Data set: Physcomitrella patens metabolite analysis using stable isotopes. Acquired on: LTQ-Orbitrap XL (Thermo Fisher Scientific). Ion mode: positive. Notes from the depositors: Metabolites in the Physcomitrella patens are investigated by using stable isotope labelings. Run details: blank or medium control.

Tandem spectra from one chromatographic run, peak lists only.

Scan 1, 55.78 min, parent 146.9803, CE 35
mass/charge: 105.9794
abundance: 100

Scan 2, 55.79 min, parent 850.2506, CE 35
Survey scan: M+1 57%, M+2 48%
mass/charge: 267.1843 281.1448 315.1727 341.0200 355.1181 371.0317 403.3071 428.8760 444.8759 503.0824 520.6363 545.3405 562.5565 563.2886 576.7657 587.5025 605.8065 632.7471 635.4672 645.3911 648.3996 677.0119 703.0684 719.3415 729.7434 747.7822 760.4726 775.6072 789.6566 790.6541 800.4470 802.7070 803.7562 813.4288 814.4681 832.0089
abundance: 34 22 11 22 87 15 9 20 22 13 11 100 25 10 30 9 9 9 18 10 14 10 24 12 12 23 20 10 21 10 34 13 29 19 75 29

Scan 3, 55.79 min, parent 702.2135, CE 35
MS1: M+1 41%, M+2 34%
mass/charge: 207.2054 264.9219 281.1324 297.1548 333.3260 355.0136 370.9119 379.2049 405.4521 429.0300 444.8035 499.6635 503.1316 520.0746 525.3371 527.6863 544.2989 558.2566 571.3431 577.8613 587.5300 601.5989 602.5547 613.8273 638.3808 641.6653 643.0599 644.4428 655.5833 656.4307 657.5359 665.7079 666.4664 669.6906 683.3359 684.2286
abundance: 9 10 20 12 8 19 42 8 8 50 100 11 9 9 8 8 8 9 10 8 13 9 8 16 12 21 11 27 35 15 17 16 54 12 37 49

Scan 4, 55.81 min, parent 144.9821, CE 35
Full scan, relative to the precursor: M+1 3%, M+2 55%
mass/charge: 100.0991 103.9541 104.8999
abundance: 2 100 3

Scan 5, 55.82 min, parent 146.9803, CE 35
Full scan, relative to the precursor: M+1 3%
mass/charge: 105.9337
abundance: 100

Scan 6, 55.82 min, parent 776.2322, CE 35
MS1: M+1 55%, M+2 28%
mass/charge: 249.0278 267.2300 281.1289 325.0965 351.4147 355.1172 370.9590 429.0971 433.2339 445.2433 459.3824 502.4533 503.1057 513.5761 519.1371 547.7116 581.7079 615.6307 617.4984 629.7137 649.3834 659.6215 687.6790 701.7308 715.5751 716.7379 717.5099 718.4497 726.2675 729.4481 732.2638 739.6782 740.6115 757.6636 759.2993 760.9809
abundance: 10 14 100 12 24 17 35 57 10 19 11 11 78 9 17 9 17 12 14 14 12 12 10 12 16 29 15 10 10 25 14 12 76 61 35 10

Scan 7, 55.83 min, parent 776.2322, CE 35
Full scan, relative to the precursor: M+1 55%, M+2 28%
mass/charge: 249.0601 281.1561 295.1002 355.3837 387.2064 428.9708 431.3250 445.3619 479.3947 483.2338 485.2009 503.1668 504.0311 507.3897 533.4273 567.5400 603.6274 604.9005 613.3925 630.9163 635.2906 647.6949 659.5522 675.3611 676.0099 685.4759 703.4387 713.5114 715.6624 717.4415 727.5479 731.0275 735.3393 741.6644 758.6664 759.5765
abundance: 19 43 22 27 21 26 14 23 15 21 14 25 45 16 16 18 20 20 22 20 20 19 18 19 26 16 22 19 37 29 17 39 25 100 61 52

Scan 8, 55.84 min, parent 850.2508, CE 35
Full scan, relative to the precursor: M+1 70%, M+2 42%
mass/charge: 267.2031 281.0609 341.0588 355.1520 407.3035 429.0748 444.8325 449.1052 487.6687 502.9478 521.4840 545.3896 546.5940 562.5853 576.9230 629.3286 647.2167 682.4493 705.7844 721.4401 743.4755 748.5068 759.2350 764.9644 778.6374 782.8209 789.4338 790.3607 792.8573 800.0208 803.1293 804.1634 813.3843 814.4951 831.6628 832.8924
abundance: 15 19 31 92 14 17 20 16 14 41 16 60 15 21 19 15 18 16 23 21 26 17 15 14 14 32 29 34 14 21 34 18 21 100 37 20

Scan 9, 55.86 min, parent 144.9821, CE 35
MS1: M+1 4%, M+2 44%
mass/charge: 103.8839 104.9963
abundance: 100 2

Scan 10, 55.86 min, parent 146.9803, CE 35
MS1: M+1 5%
mass/charge: 105.8904
abundance: 100

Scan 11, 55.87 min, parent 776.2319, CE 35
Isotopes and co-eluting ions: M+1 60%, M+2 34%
mass/charge: 249.0941 267.0825 281.1868 296.8582 298.8336 340.9526 351.2061 355.1942 371.2108 399.3862 428.9475 502.8823 515.1877 518.7415 519.8146 538.3099 539.0377 573.3430 617.4273 657.7264 673.0766 687.7932 702.3302 703.0781 713.3970 715.4149 716.2949 717.4654 718.6675 729.6247 730.4841 740.3834 745.3611 757.3849 758.9250 759.7126
abundance: 15 37 81 14 17 15 13 33 62 13 56 100 13 32 38 17 18 20 13 20 14 17 18 14 24 28 43 29 23 17 14 94 26 29 22 27

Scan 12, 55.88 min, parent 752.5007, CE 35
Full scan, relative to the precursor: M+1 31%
mass/charge: 651.3307 661.3466 706.5608 707.2888
abundance: 9 71 6 100

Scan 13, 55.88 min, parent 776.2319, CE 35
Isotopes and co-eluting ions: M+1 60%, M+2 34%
mass/charge: 281.0641 299.1347 356.3156 371.9891 403.0121 409.3171 479.1926 502.5301 503.3506 504.0122 519.7743 546.5800 559.3828 613.1773 619.4327 630.5366 631.8362 632.9438 644.5986 661.8256 671.4412 673.4012 676.5307 716.8673 730.0718 731.7012 733.6166 740.4245 741.2372 741.9919 743.2114 745.2767 747.2234 758.7241 759.7928 760.5616
abundance: 17 9 10 12 12 9 9 22 11 34 11 9 9 10 10 15 15 10 12 9 13 19 12 24 10 17 11 13 100 21 13 15 14 21 16 17

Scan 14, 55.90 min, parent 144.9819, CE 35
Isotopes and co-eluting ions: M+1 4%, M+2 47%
mass/charge: 103.9055 104.9976
abundance: 100 3

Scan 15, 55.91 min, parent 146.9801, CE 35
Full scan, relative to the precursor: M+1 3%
mass/charge: 105.8669 119.0107
abundance: 100 4

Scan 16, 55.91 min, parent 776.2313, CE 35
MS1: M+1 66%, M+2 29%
mass/charge: 249.0724 269.1143 281.1202 341.0284 355.1596 362.3514 371.0142 388.6788 393.4792 405.1835 429.0995 431.4699 445.1488 476.4220 502.6856 518.8541 520.4379 529.3142 545.6342 557.2108 603.4910 614.5372 661.7658 675.2855 701.7457 712.5601 715.4352 716.4405 717.6785 731.4190 739.6654 740.3275 740.9527 757.4611 758.5224 759.3463
abundance: 10 10 100 14 28 10 49 9 13 10 24 10 20 9 84 35 16 14 10 9 19 10 12 12 9 21 33 17 18 15 34 15 10 46 24 38

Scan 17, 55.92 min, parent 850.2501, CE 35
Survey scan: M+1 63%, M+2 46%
mass/charge: 266.9857 281.0446 325.1428 327.0704 355.2235 361.0287 371.1095 428.9873 445.0353 502.7632 518.7880 543.5034 545.3969 575.6281 583.4053 592.0215 607.4890 621.5718 661.3092 691.0108 692.6663 702.1089 716.2322 732.8817 733.5024 747.6373 761.6843 774.4367 775.0770 789.5090 791.6859 805.8072 814.1984 814.8506 831.5762 832.3274
abundance: 47 24 17 18 69 24 63 51 32 32 20 25 78 17 17 17 15 35 32 24 28 25 23 19 25 24 37 21 37 18 54 16 97 100 67 18

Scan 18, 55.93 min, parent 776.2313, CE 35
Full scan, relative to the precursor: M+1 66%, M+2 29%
mass/charge: 252.0135 271.3286 281.0784 282.2205 341.0945 342.1631 348.9813 356.1878 389.3412 393.3007 429.3837 445.0747 445.9833 479.1465 503.1353 520.9237 533.5523 577.3760 588.1506 591.5828 605.3195 617.8508 649.0263 677.4102 699.5041 716.6430 717.6107 718.3985 719.5513 728.5422 740.5157 741.2351 741.8969 758.7708 759.6445 760.5345
abundance: 17 16 56 24 19 19 17 26 27 19 42 27 17 20 38 17 17 17 25 33 25 23 16 27 24 53 66 27 25 17 44 100 47 40 57 20

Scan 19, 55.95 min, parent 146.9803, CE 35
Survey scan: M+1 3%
mass/charge: 105.9558
abundance: 100

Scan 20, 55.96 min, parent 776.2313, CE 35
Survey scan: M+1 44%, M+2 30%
mass/charge: 249.0721 265.0360 267.0832 281.1314 297.0057 325.1208 355.1569 370.8104 429.0167 444.7213 445.4631 463.7236 477.4377 502.9517 518.4072 519.2228 543.6324 562.7545 602.3334 613.0917 643.7106 659.6092 673.6412 687.4257 703.6879 715.8223 716.6162 717.5018 729.7339 730.8323 731.6141 740.0572 740.8397 757.4478 758.4543 759.3552
abundance: 19 37 29 90 51 37 26 19 85 19 19 32 31 100 22 38 26 17 28 17 26 19 27 36 21 38 57 25 30 31 18 55 57 47 27 43

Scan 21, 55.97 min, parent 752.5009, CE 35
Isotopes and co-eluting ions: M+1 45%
mass/charge: 651.3337 661.4173 691.8130 706.6688 707.2814
abundance: 11 48 2 13 100

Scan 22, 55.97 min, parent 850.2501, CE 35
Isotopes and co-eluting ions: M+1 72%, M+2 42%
mass/charge: 267.1253 281.0808 341.0494 355.2072 370.9830 399.2318 428.9873 445.3932 467.2977 503.1211 529.6027 545.3194 550.4852 576.8376 585.2610 589.2493 606.5931 617.1567 635.3196 677.6196 717.4506 719.6174 737.0105 748.5213 775.5950 782.7601 787.9764 789.3039 790.8516 791.7798 795.4814 805.2118 814.2837 818.6827 831.4554 832.4912
abundance: 13 26 15 51 13 11 27 6 11 18 7 32 7 22 7 8 7 7 13 5 6 10 14 12 9 11 11 23 14 10 7 7 100 16 24 21

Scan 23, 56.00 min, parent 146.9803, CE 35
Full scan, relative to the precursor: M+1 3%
mass/charge: 105.9731
abundance: 100

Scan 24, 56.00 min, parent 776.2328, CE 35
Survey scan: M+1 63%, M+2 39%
mass/charge: 265.2234 267.2076 281.1768 293.2862 341.2492 355.1068 370.9688 402.9212 428.9412 445.0563 483.1758 494.3892 502.8214 505.3732 518.6064 527.4160 529.2115 590.8425 603.5580 617.6588 630.0502 644.6351 655.4791 673.5728 674.6529 685.7049 686.8680 690.9962 702.2849 715.0946 716.1583 729.8167 739.9029 740.7771 757.4433 758.5536
abundance: 9 10 42 8 12 16 18 9 18 46 10 10 100 8 42 9 11 9 9 15 13 11 16 10 9 10 10 14 16 41 14 10 36 48 16 25

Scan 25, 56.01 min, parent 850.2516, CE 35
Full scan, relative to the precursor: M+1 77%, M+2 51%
mass/charge: 251.2009 267.0969 281.1463 341.1688 355.2016 404.9471 428.9696 445.1281 463.2555 477.5377 497.2368 502.7883 533.7469 545.3708 559.1494 560.9067 575.7895 577.3138 596.6957 620.5672 621.5853 649.4981 661.7185 680.3635 717.6050 719.5960 763.0693 768.7775 775.3431 789.3058 791.5958 792.5567 813.4805 814.5468 821.4575 831.6783
abundance: 10 10 43 12 100 12 19 32 11 10 12 25 11 39 9 14 19 11 12 10 11 10 10 11 9 18 12 11 13 19 16 13 26 100 10 10

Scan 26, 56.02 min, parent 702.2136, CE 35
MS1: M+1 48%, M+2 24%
mass/charge: 210.0933 213.0059 224.7987 267.1418 296.7847 315.0054 340.8162 355.1852 362.8497 370.9328 423.2935 429.1887 444.8987 451.5327 460.2903 490.3616 494.3431 503.8062 527.8325 531.5488 547.7666 572.4165 612.7362 613.4877 617.4499 635.0706 639.4655 641.6978 643.3101 644.8105 655.6031 656.8585 665.7094 666.6607 683.4423 684.4338
abundance: 14 13 10 17 23 24 13 20 10 64 23 70 100 12 12 17 11 10 12 14 18 11 13 14 11 18 20 35 32 23 14 11 39 96 69 34

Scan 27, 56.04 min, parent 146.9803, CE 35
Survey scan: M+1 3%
mass/charge: 105.9568
abundance: 100

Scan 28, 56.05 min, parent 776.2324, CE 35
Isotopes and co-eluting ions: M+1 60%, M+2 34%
mass/charge: 251.2133 265.2089 281.1355 325.1618 340.9344 355.2212 371.1354 381.8183 388.7342 403.3233 429.0808 433.3195 459.4536 501.4685 502.9672 521.4503 545.2116 601.4525 603.5350 615.6817 645.5590 646.6600 655.6149 660.0007 673.3079 675.6762 701.2366 707.6370 716.0315 717.8403 719.6725 726.7980 739.6968 740.5904 757.5893 759.5881
abundance: 41 14 100 15 19 20 99 17 46 14 42 18 19 17 99 21 16 19 15 15 27 20 15 17 14 18 21 22 51 48 15 15 20 75 56 36

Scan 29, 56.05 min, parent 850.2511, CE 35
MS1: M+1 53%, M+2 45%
mass/charge: 267.2059 281.0128 355.1439 370.8827 428.4222 429.0804 445.0468 461.1399 475.2349 478.3026 502.6682 543.5515 545.4517 576.7508 622.4498 635.4510 661.3546 664.6533 675.6259 679.6263 691.7540 693.3377 702.1303 715.5204 717.7343 719.7524 734.8804 741.5412 747.5327 761.6539 775.3436 786.4891 804.1998 814.1612 814.7671 831.5671
abundance: 17 10 61 8 8 15 13 18 10 9 12 10 18 9 8 9 8 17 17 11 9 17 13 8 13 12 31 9 19 9 10 15 9 24 100 30

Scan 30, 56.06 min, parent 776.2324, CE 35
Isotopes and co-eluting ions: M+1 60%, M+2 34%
mass/charge: 251.2520 266.8175 281.1773 282.0872 289.3332 341.0504 355.1467 372.1066 393.1108 402.2836 430.0759 444.7063 449.4249 489.2767 503.0146 504.0230 519.5068 520.1389 565.4647 588.5457 686.8118 688.4984 702.6166 709.2706 716.6197 717.4872 718.6375 719.5053 727.6723 731.5453 732.7013 739.9136 741.5725 745.6276 759.1057 760.1761
abundance: 29 17 43 37 13 19 28 22 14 18 29 14 18 27 72 62 34 32 27 18 17 16 22 17 38 47 53 22 20 34 14 22 100 23 55 51

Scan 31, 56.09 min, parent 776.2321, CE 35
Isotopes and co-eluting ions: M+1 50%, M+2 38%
mass/charge: 267.0329 281.0561 296.8637 325.0861 340.7997 355.1147 371.1512 388.8018 409.4794 415.3356 428.9744 444.8326 502.9378 519.0688 519.6722 521.4490 548.2300 559.1660 575.4893 601.9163 632.4717 645.6934 671.8220 687.7863 688.5153 701.3852 715.0565 715.7584 717.5650 730.5181 731.5329 739.3278 740.5924 742.0996 757.4409 759.0488
abundance: 10 67 19 13 11 39 28 14 10 14 52 50 66 34 16 11 18 13 19 12 10 20 11 10 13 22 16 20 24 15 18 27 100 11 32 50

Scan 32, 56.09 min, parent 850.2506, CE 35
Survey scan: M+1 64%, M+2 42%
mass/charge: 267.1636 281.0133 337.2208 340.9245 355.1061 370.7130 415.0696 428.4082 429.0737 444.9340 503.1448 518.6921 545.3464 551.6560 576.9207 592.6292 593.7884 649.8256 661.3924 680.9457 713.9623 718.4785 729.8857 736.7466 761.5904 762.5087 769.1425 791.5206 803.6592 804.6028 814.0140 814.7786 818.5810 831.5699 832.5629 836.3404
abundance: 32 36 10 10 100 26 12 11 9 11 23 12 37 9 23 19 12 11 14 9 9 12 8 9 23 14 27 12 9 8 40 41 13 30 16 18

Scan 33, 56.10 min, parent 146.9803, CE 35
mass/charge: 105.9039
abundance: 100

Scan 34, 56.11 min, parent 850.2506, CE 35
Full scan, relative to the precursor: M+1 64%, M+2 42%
mass/charge: 281.2061 341.0864 354.9315 356.1449 371.0799 390.0886 405.3602 428.9723 520.3428 546.3289 589.4321 614.9785 661.1568 679.3979 690.2126 691.7403 698.4087 715.4841 723.3032 762.5853 763.3713 765.4785 769.9636 782.1588 789.8588 790.7047 791.6693 792.4441 796.8495 802.4959 804.4415 805.3482 806.4400 815.2083 832.3848 833.8326
abundance: 19 16 34 48 28 12 13 30 13 12 18 17 32 13 14 15 17 11 16 11 19 19 12 11 24 13 26 15 15 18 19 14 17 100 26 16

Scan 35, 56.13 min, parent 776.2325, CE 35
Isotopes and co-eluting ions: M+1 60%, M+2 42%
mass/charge: 251.1352 265.2334 267.0384 280.9966 305.3610 321.7262 340.9590 355.0730 358.8619 371.0444 428.9965 445.1253 475.4938 487.3672 491.4548 501.1841 502.8394 519.1694 521.3815 527.6632 603.4564 615.6757 617.6398 630.9902 673.5817 687.4063 702.7917 713.6859 715.5914 717.7312 729.4957 740.4769 742.0339 757.6740 758.4487 759.1293
abundance: 18 8 12 55 9 13 9 17 9 25 30 26 13 10 15 13 100 33 17 9 17 13 15 8 11 15 12 9 36 24 23 56 9 50 27 21

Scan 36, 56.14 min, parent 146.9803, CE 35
mass/charge: 105.8709
abundance: 100

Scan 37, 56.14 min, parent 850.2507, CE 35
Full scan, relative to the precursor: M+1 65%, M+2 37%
mass/charge: 267.0365 280.8723 340.9400 355.2469 371.0850 391.7922 428.9429 445.0635 475.5181 489.3799 502.9960 518.9145 520.5964 545.4541 576.7460 605.7227 661.5706 675.2216 676.3529 719.2947 731.3472 733.3342 750.6569 758.2968 761.5749 774.9238 776.5626 789.5934 791.3732 804.1857 813.1646 814.3563 815.1431 819.5117 831.4935 832.5391
abundance: 13 14 9 75 16 8 29 30 9 7 18 8 8 11 16 12 7 13 9 21 12 8 10 11 17 10 9 17 11 11 10 100 27 9 20 11

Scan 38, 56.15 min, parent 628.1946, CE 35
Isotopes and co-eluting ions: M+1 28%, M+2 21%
mass/charge: 207.0426 223.0802 237.2224 267.0583 309.2428 319.2848 325.2332 325.9230 339.3137 355.1119 368.9526 370.9239 383.2757 423.1844 427.3965 445.0597 469.1703 501.1224 507.2068 528.4542 533.1441 539.4385 542.6148 549.2895 563.4544 564.4249 565.2355 567.3303 570.5487 578.3058 583.2971 592.6374 595.0983 596.4096 609.5223 610.6196
abundance: 58 43 24 20 20 20 20 23 28 82 24 100 20 33 28 47 20 23 23 19 25 56 21 25 38 38 26 51 22 55 27 89 43 98 75 87

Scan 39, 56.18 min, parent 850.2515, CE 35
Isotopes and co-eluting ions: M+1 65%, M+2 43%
mass/charge: 267.1712 280.9685 355.1605 371.0370 429.0377 444.6590 445.2891 452.4260 462.3209 467.2000 501.3945 502.5293 545.5460 561.3527 563.6504 594.4634 614.1255 619.3736 659.2883 661.8222 675.6238 677.1887 693.3208 696.4462 712.1986 718.0281 729.6182 733.4389 761.6330 789.5485 790.6185 800.5389 805.6961 814.4090 831.6863 832.4037
abundance: 7 19 87 35 15 10 19 9 7 8 8 28 29 7 7 14 7 18 13 7 11 7 11 8 8 11 10 16 11 10 18 16 9 100 27 14

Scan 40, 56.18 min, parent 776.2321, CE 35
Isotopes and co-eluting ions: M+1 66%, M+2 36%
mass/charge: 267.0097 281.1089 298.7263 325.1341 341.1596 355.1534 370.9352 394.8845 415.0320 428.8693 429.8113 438.3998 444.8206 463.0591 502.3448 503.0991 505.5541 518.9256 520.5905 521.3466 547.5134 561.5660 563.1600 587.4711 661.6595 675.6959 713.5657 715.1429 715.7592 718.4931 740.2311 740.8945 745.7224 757.4974 758.5439 759.2358
abundance: 26 97 14 16 61 18 50 20 15 68 16 15 52 18 33 100 29 46 26 15 14 18 16 33 15 42 35 19 22 23 76 48 14 16 44 20
